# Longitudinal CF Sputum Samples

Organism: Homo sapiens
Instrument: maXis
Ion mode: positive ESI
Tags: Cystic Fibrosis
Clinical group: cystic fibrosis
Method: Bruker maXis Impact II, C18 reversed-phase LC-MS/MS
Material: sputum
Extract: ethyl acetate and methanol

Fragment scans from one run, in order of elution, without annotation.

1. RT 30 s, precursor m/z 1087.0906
(147.110, 3%);(166.089, 11%);(167.091, 4%);(185.073, 4%);(922.011, 100%);(923.020, 17%);(924.018, 5%)

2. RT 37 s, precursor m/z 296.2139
(88.079, 11%);(98.100, 37%);(116.074, 40%);(116.109, 19%);(120.083, 100%);(123.119, 14%);(129.104, 11%);(156.141, 11%);(158.119, 66%);(166.089, 15%);(174.150, 15%);(198.187, 13%);(238.176, 13%);(296.214, 23%)

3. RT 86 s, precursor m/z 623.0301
(154.946, 11%);(163.012, 13%);(289.940, 26%);(296.872, 11%);(299.122, 10%);(333.949, 18%);(358.902, 17%);(393.971, 24%);(415.970, 10%);(464.833, 10%);(475.991, 18%);(540.006, 100%);(558.014, 34%);(623.033, 86%)

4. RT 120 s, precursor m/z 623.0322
(172.076, 11%);(175.033, 12%);(348.986, 15%);(391.963, 11%);(448.486, 10%);(448.849, 11%);(475.998, 17%);(477.987, 19%);(526.249, 11%);(540.007, 53%);(541.039, 10%);(558.158, 11%);(559.041, 16%);(623.028, 100%)

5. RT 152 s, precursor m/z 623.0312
(120.084, 22%);(227.062, 24%);(274.942, 23%);(393.970, 56%);(447.881, 27%);(455.987, 35%);(457.980, 37%);(458.079, 23%);(462.742, 23%);(477.991, 26%);(540.003, 96%);(541.014, 26%);(562.013, 23%);(623.030, 100%)

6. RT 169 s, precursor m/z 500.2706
(129.104, 49%);(175.077, 17%);(222.124, 15%);(229.157, 14%);(230.116, 23%);(240.102, 23%);(240.134, 45%);(243.135, 23%);(260.198, 14%);(351.165, 43%);(369.178, 42%);(460.238, 19%);(498.298, 16%);(500.270, 100%)

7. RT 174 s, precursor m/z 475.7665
(102.059, 20%);(110.074, 28%);(129.104, 33%);(159.079, 17%);(199.110, 18%);(201.126, 31%);(215.141, 56%);(229.118, 23%);(229.150, 19%);(243.136, 20%);(356.207, 24%);(404.726, 100%);(405.236, 18%);(426.236, 18%)

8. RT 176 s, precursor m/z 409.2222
(84.084, 16%);(86.101, 18%);(102.057, 19%);(110.073, 32%);(129.105, 52%);(132.099, 18%);(136.080, 21%);(157.100, 21%);(166.089, 38%);(170.063, 26%);(201.124, 100%);(217.082, 27%);(366.210, 17%);(386.179, 39%)

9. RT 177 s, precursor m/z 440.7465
(84.085, 58%);(110.073, 74%);(129.105, 65%);(136.080, 48%);(185.093, 36%);(187.107, 40%);(195.087, 66%);(213.089, 100%);(229.154, 31%);(233.147, 38%);(309.169, 34%);(316.165, 40%);(436.266, 36%);(440.746, 53%)

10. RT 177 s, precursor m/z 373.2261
(84.085, 21%);(110.084, 20%);(116.078, 22%);(129.104, 100%);(130.108, 25%);(185.060, 32%);(185.131, 17%);(195.073, 24%);(201.125, 32%);(215.141, 17%);(229.152, 21%);(240.135, 46%);(260.197, 26%);(371.229, 16%)

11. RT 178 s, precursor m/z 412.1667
(84.047, 14%);(129.106, 38%);(132.083, 15%);(147.115, 20%);(159.094, 50%);(170.062, 52%);(171.065, 20%);(201.123, 100%);(229.151, 16%);(231.062, 26%);(258.145, 24%);(276.158, 15%);(400.119, 13%);(403.652, 27%)

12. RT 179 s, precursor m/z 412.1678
(84.086, 20%);(104.058, 23%);(110.074, 20%);(129.104, 32%);(130.068, 19%);(132.083, 38%);(136.078, 33%);(147.114, 25%);(159.092, 63%);(160.080, 21%);(170.060, 100%);(190.070, 27%);(201.123, 78%);(258.145, 23%)

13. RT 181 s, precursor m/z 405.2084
(86.099, 17%);(110.074, 17%);(113.073, 16%);(120.083, 100%);(129.105, 34%);(139.085, 16%);(143.120, 43%);(146.030, 16%);(175.082, 17%);(187.111, 19%);(235.120, 21%);(240.141, 17%);(243.130, 22%);(331.213, 18%)

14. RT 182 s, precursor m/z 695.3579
(86.102, 7%);(88.041, 7%);(110.073, 7%);(215.142, 16%);(244.094, 10%);(373.208, 13%);(399.176, 10%);(407.208, 7%);(481.213, 12%);(582.255, 6%);(650.340, 7%);(688.096, 7%);(693.317, 13%);(695.351, 100%)

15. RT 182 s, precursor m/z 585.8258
(129.104, 44%);(166.088, 32%);(201.125, 21%);(226.117, 17%);(229.116, 23%);(231.061, 19%);(237.126, 19%);(243.146, 23%);(292.158, 21%);(345.206, 17%);(388.102, 22%);(495.722, 18%);(584.232, 21%);(585.833, 100%)

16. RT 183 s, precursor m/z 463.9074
(110.074, 60%);(120.082, 20%);(129.105, 20%);(199.109, 21%);(201.127, 17%);(215.140, 100%);(216.099, 16%);(231.110, 15%);(243.136, 18%);(267.108, 29%);(354.172, 23%);(356.142, 22%);(378.143, 15%);(454.239, 39%)

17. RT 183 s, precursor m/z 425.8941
(84.086, 22%);(102.058, 52%);(110.074, 69%);(120.085, 26%);(129.104, 64%);(197.130, 35%);(215.138, 100%);(227.107, 31%);(229.159, 30%);(239.116, 28%);(334.184, 31%);(378.139, 26%);(381.224, 78%);(396.148, 27%)

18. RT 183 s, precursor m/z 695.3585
(215.139, 15%);(216.144, 5%);(413.206, 5%);(481.213, 12%);(482.208, 4%);(503.228, 4%);(516.232, 4%);(574.301, 7%);(588.277, 4%);(588.790, 5%);(633.271, 4%);(692.347, 7%);(693.355, 7%);(695.359, 100%)

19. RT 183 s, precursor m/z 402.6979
(86.101, 24%);(110.074, 93%);(120.084, 100%);(129.104, 44%);(139.091, 24%);(143.121, 45%);(166.086, 44%);(213.087, 23%);(233.148, 38%);(239.115, 22%);(290.163, 37%);(308.172, 47%);(309.176, 28%);(332.134, 23%)

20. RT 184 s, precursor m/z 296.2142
(84.086, 28%);(85.068, 27%);(88.082, 25%);(98.102, 58%);(116.073, 100%);(116.112, 39%);(120.084, 74%);(123.119, 29%);(129.101, 28%);(158.120, 88%);(198.187, 26%);(225.147, 25%);(238.178, 33%);(296.213, 95%)

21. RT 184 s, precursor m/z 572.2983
(197.129, 32%);(203.103, 54%);(229.156, 29%);(231.097, 79%);(259.092, 30%);(337.691, 46%);(416.192, 36%);(442.226, 73%);(456.211, 38%);(464.727, 100%);(465.224, 46%);(490.290, 44%);(507.267, 63%);(543.280, 35%)

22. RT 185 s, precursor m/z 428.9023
(84.084, 44%);(110.072, 34%);(124.092, 31%);(129.105, 100%);(133.063, 90%);(136.079, 28%);(201.125, 74%);(215.146, 37%);(229.157, 66%);(247.149, 27%);(264.170, 26%);(391.709, 31%);(399.233, 26%);(420.220, 38%)

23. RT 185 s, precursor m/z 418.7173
(86.101, 47%);(102.059, 26%);(120.085, 29%);(129.104, 52%);(143.122, 30%);(186.126, 27%);(187.092, 27%);(187.145, 100%);(215.140, 27%);(226.154, 23%);(229.153, 22%);(243.153, 22%);(296.208, 24%);(301.111, 23%)

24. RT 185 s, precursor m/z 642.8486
(129.106, 13%);(201.124, 10%);(231.145, 10%);(284.196, 9%);(292.168, 16%);(414.228, 9%);(421.264, 12%);(525.314, 10%);(568.924, 11%);(634.335, 10%);(639.843, 16%);(640.340, 17%);(641.337, 16%);(642.850, 100%)

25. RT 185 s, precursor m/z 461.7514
(86.102, 43%);(102.057, 41%);(110.074, 76%);(129.104, 40%);(189.085, 38%);(201.124, 44%);(215.141, 100%);(230.077, 50%);(267.110, 40%);(354.169, 46%);(356.145, 34%);(454.235, 38%);(459.308, 48%);(461.755, 76%)

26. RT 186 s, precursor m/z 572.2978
(129.112, 34%);(140.072, 30%);(183.152, 43%);(203.104, 69%);(229.154, 67%);(231.097, 100%);(313.185, 27%);(337.686, 32%);(416.192, 46%);(416.694, 37%);(442.223, 55%);(456.211, 43%);(464.724, 42%);(507.267, 31%)

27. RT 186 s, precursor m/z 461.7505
(110.075, 35%);(120.083, 16%);(182.082, 25%);(201.122, 20%);(215.139, 100%);(216.097, 17%);(216.141, 17%);(354.170, 20%);(356.146, 16%);(357.214, 19%);(396.146, 20%);(454.242, 25%);(459.309, 18%);(461.750, 29%)

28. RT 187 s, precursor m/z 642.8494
(129.104, 28%);(234.106, 29%);(243.131, 19%);(279.133, 25%);(362.142, 27%);(414.230, 30%);(445.219, 22%);(497.220, 16%);(526.305, 16%);(529.264, 18%);(577.322, 18%);(639.333, 20%);(639.838, 20%);(642.845, 100%)

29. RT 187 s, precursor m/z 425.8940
(110.076, 56%);(120.083, 45%);(124.089, 24%);(129.105, 74%);(136.079, 30%);(215.139, 100%);(239.114, 25%);(253.162, 28%);(267.106, 32%);(378.139, 29%);(381.223, 65%);(396.155, 40%);(399.236, 55%);(400.245, 24%)

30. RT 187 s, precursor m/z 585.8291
(129.105, 29%);(136.080, 10%);(187.143, 10%);(275.139, 13%);(292.164, 22%);(420.223, 17%);(461.757, 13%);(462.254, 18%);(462.764, 11%);(521.785, 11%);(526.304, 11%);(548.298, 8%);(583.265, 11%);(585.830, 100%)

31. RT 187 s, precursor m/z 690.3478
(141.106, 18%);(185.093, 15%);(189.087, 14%);(201.123, 17%);(213.089, 14%);(228.132, 19%);(259.096, 16%);(268.129, 16%);(417.173, 15%);(435.190, 100%);(436.185, 24%);(506.228, 19%);(507.239, 16%);(690.353, 26%)

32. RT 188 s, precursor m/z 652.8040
(129.106, 8%);(156.109, 8%);(201.121, 7%);(226.118, 8%);(231.101, 10%);(337.690, 7%);(389.234, 7%);(410.192, 8%);(465.231, 7%);(507.299, 7%);(623.298, 9%);(650.314, 13%);(650.383, 7%);(652.803, 100%)

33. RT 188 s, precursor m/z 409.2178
(86.102, 38%);(102.057, 30%);(129.105, 100%);(132.102, 57%);(136.079, 56%);(186.123, 54%);(197.129, 26%);(201.124, 92%);(202.128, 21%);(213.086, 26%);(215.141, 26%);(231.102, 30%);(297.158, 32%);(315.164, 32%)

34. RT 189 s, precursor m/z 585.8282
(129.105, 45%);(219.131, 8%);(292.167, 19%);(440.250, 12%);(462.770, 8%);(476.766, 14%);(512.301, 11%);(526.297, 11%);(526.803, 7%);(540.311, 14%);(549.285, 9%);(577.313, 9%);(584.272, 9%);(585.827, 100%)

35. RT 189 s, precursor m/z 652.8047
(129.105, 14%);(147.117, 5%);(201.128, 7%);(226.119, 7%);(276.161, 7%);(355.157, 12%);(373.163, 6%);(435.180, 7%);(441.229, 5%);(569.968, 5%);(649.311, 5%);(650.311, 5%);(650.376, 5%);(652.804, 100%)

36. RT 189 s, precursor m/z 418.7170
(120.083, 34%);(129.105, 20%);(132.085, 16%);(143.119, 24%);(159.079, 14%);(166.089, 14%);(187.145, 100%);(188.152, 14%);(189.123, 17%);(201.126, 27%);(202.132, 16%);(251.104, 14%);(263.141, 19%);(305.158, 17%)

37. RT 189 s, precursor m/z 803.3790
(298.177, 28%);(415.252, 83%);(437.214, 43%);(472.279, 38%);(559.305, 38%);(640.299, 35%);(650.273, 39%);(658.302, 28%);(668.286, 97%);(669.281, 33%);(686.302, 90%);(687.305, 40%);(801.421, 28%);(803.380, 100%)

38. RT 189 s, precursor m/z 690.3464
(84.083, 15%);(185.128, 19%);(201.123, 15%);(233.095, 21%);(251.111, 25%);(263.095, 15%);(263.135, 16%);(268.128, 19%);(286.142, 43%);(399.164, 20%);(435.190, 100%);(436.196, 43%);(506.227, 22%);(688.339, 14%)

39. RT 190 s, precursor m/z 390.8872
(84.085, 21%);(102.057, 21%);(120.068, 31%);(124.090, 57%);(127.089, 19%);(129.104, 100%);(136.079, 25%);(209.104, 27%);(246.132, 13%);(247.143, 22%);(275.141, 20%);(281.133, 17%);(338.143, 11%);(340.187, 16%)

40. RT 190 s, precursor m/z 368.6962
(101.074, 18%);(102.060, 26%);(110.077, 17%);(120.085, 27%);(129.105, 100%);(136.079, 17%);(155.084, 30%);(156.079, 16%);(173.095, 42%);(212.145, 22%);(215.138, 47%);(235.118, 28%);(240.135, 31%);(294.180, 22%)

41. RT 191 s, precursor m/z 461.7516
(86.100, 42%);(120.084, 30%);(129.104, 30%);(136.078, 96%);(165.055, 41%);(182.083, 34%);(201.125, 96%);(229.120, 27%);(314.675, 31%);(315.174, 28%);(357.218, 62%);(371.212, 25%);(439.250, 25%);(461.750, 100%)

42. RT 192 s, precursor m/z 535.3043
(129.103, 50%);(130.108, 19%);(136.077, 23%);(171.114, 26%);(186.092, 24%);(201.125, 20%);(203.124, 22%);(229.114, 21%);(229.154, 22%);(247.143, 23%);(270.184, 23%);(292.169, 28%);(515.787, 23%);(535.305, 100%)

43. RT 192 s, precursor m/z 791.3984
(173.090, 7%);(189.089, 6%);(256.135, 6%);(258.154, 6%);(268.123, 7%);(286.138, 6%);(286.175, 29%);(357.212, 11%);(417.174, 15%);(435.187, 100%);(436.192, 22%);(473.182, 6%);(506.230, 19%);(791.395, 23%)

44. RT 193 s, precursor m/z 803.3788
(242.113, 22%);(311.134, 40%);(415.255, 90%);(424.217, 36%);(442.230, 31%);(472.277, 29%);(555.203, 59%);(573.216, 37%);(640.295, 22%);(650.274, 23%);(668.287, 100%);(669.286, 23%);(686.303, 71%);(803.376, 72%)

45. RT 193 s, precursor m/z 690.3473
(185.092, 27%);(185.129, 27%);(201.123, 17%);(215.138, 13%);(251.105, 21%);(256.165, 12%);(268.127, 15%);(286.138, 25%);(338.136, 11%);(357.174, 16%);(435.189, 100%);(436.185, 15%);(506.224, 15%);(690.351, 12%)

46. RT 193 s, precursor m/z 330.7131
(84.084, 10%);(120.082, 32%);(121.087, 14%);(129.105, 32%);(136.078, 100%);(137.079, 13%);(149.060, 16%);(157.111, 9%);(173.128, 24%);(201.122, 8%);(249.094, 9%);(257.166, 11%);(268.179, 9%);(285.202, 12%)

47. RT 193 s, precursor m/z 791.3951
(173.092, 7%);(251.109, 12%);(286.176, 21%);(287.183, 7%);(357.214, 9%);(417.170, 6%);(418.174, 6%);(435.189, 100%);(436.194, 26%);(437.187, 9%);(506.226, 27%);(642.350, 11%);(789.412, 8%);(791.397, 30%)

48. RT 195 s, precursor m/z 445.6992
(86.099, 60%);(120.081, 36%);(129.106, 50%);(136.078, 69%);(159.098, 54%);(201.124, 93%);(202.081, 100%);(229.117, 36%);(229.155, 77%);(243.138, 54%);(269.163, 67%);(287.169, 50%);(297.154, 64%);(324.148, 37%)

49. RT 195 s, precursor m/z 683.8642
(187.147, 4%);(215.139, 5%);(263.142, 5%);(471.246, 5%);(483.216, 6%);(490.288, 6%);(550.254, 5%);(674.366, 5%);(680.310, 6%);(680.855, 6%);(681.349, 6%);(681.381, 7%);(682.334, 11%);(683.862, 100%)

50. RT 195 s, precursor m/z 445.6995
(110.074, 28%);(120.083, 100%);(136.077, 41%);(159.093, 82%);(165.056, 36%);(182.083, 30%);(201.125, 27%);(221.128, 24%);(229.156, 34%);(239.112, 25%);(269.162, 23%);(275.125, 31%);(314.135, 24%);(324.144, 40%)

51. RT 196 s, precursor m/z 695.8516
(215.140, 59%);(226.081, 25%);(244.094, 100%);(271.175, 22%);(351.201, 21%);(357.174, 54%);(413.165, 23%);(514.270, 25%);(613.337, 27%);(674.346, 31%);(674.848, 20%);(675.345, 21%);(694.323, 20%);(695.847, 77%)

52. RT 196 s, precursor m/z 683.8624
(215.140, 10%);(217.116, 8%);(258.108, 6%);(465.200, 5%);(471.263, 5%);(483.206, 7%);(486.280, 6%);(674.366, 12%);(675.379, 6%);(680.867, 7%);(681.846, 8%);(682.305, 8%);(682.360, 5%);(683.859, 100%)

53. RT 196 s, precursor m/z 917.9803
(215.138, 78%);(360.142, 28%);(413.169, 69%);(431.174, 90%);(670.303, 60%);(671.305, 35%);(685.359, 28%);(694.383, 57%);(737.396, 27%);(909.448, 65%);(909.496, 33%);(909.961, 100%);(910.472, 34%);(916.478, 39%)

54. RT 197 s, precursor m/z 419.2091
(86.101, 30%);(120.084, 100%);(129.104, 42%);(136.079, 18%);(143.121, 40%);(155.083, 35%);(166.086, 32%);(171.114, 20%);(172.075, 20%);(187.144, 73%);(199.181, 32%);(202.084, 20%);(215.138, 20%);(284.124, 28%)

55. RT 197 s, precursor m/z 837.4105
(215.144, 28%);(244.089, 15%);(301.113, 15%);(344.126, 21%);(395.157, 16%);(498.220, 22%);(515.261, 26%);(516.251, 18%);(623.286, 16%);(629.317, 16%);(794.404, 29%);(820.375, 20%);(835.402, 32%);(837.408, 100%)

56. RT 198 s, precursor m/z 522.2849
(120.084, 51%);(129.104, 27%);(136.078, 100%);(157.101, 29%);(157.135, 45%);(171.115, 29%);(182.080, 32%);(185.130, 71%);(203.103, 72%);(279.135, 61%);(338.177, 43%);(399.216, 35%);(412.714, 28%);(522.288, 54%)

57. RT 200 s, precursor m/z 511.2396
(101.075, 21%);(110.075, 23%);(116.077, 19%);(129.105, 18%);(136.078, 100%);(141.068, 20%);(167.083, 22%);(171.077, 30%);(217.079, 23%);(229.123, 23%);(251.105, 25%);(251.147, 19%);(295.166, 19%);(458.251, 18%)

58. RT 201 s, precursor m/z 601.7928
(120.082, 28%);(132.107, 24%);(201.121, 23%);(203.104, 100%);(204.108, 21%);(228.131, 16%);(229.120, 17%);(229.156, 58%);(350.174, 18%);(359.122, 15%);(473.190, 15%);(486.262, 17%);(599.338, 69%);(601.798, 25%)

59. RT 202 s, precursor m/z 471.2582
(86.100, 44%);(110.074, 22%);(129.104, 36%);(136.079, 93%);(159.098, 23%);(183.149, 28%);(199.111, 20%);(201.121, 43%);(215.145, 24%);(229.155, 100%);(240.138, 21%);(317.190, 28%);(398.717, 20%);(439.264, 23%)

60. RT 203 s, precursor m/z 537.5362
(86.102, 63%);(101.073, 48%);(120.085, 100%);(129.068, 36%);(129.105, 41%);(201.130, 48%);(215.140, 53%);(243.136, 37%);(244.092, 39%);(277.116, 52%);(288.084, 43%);(293.113, 57%);(525.305, 42%);(535.812, 45%)
